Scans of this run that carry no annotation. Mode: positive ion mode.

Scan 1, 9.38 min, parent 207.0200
W [up to 5%]: 166.098 / 165.114 / 156.990 / 148.087 / 124.087 | M [5 to 25%]: 184.002 / 165.991 / 116.972 | S [25 to 60%]: 133.975 | VS [over 60%]: 115.964

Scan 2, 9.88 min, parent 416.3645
W [up to 5%]: 63.943 | M [5 to 25%]: 370.226 / 177.091 / 150.068 / 150.054 / 61.971 | S [25 to 60%]: 416.366 / 191.107 | VS [over 60%]: 151.076

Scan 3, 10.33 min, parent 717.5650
M [5 to 25%]: 573.657 / 462.451 / 379.283 / 115.037 / 59.050 | VS [over 60%]: 717.564

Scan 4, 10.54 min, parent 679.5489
W [up to 5%]: 108.872 / 73.029 / 71.097 | M [5 to 25%]: 497.691 / 341.166 / 339.250 / 317.881 / 255.038 / 229.239 / 139.063 | VS [over 60%]: 679.548

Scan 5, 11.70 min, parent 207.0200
W [up to 5%]: 166.098 / 165.991 / 156.991 / 148.087 / 124.087 / 116.972 | M [5 to 25%]: 184.002 / 165.113 | S [25 to 60%]: 133.975 | VS [over 60%]: 115.964

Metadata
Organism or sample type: Mus musculus
Instrument: Q Exactive
Study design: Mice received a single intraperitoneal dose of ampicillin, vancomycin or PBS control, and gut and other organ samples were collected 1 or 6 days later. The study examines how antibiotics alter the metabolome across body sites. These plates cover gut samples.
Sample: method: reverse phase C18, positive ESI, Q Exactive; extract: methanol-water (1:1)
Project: ABX 3D Mouse Plates 1-16
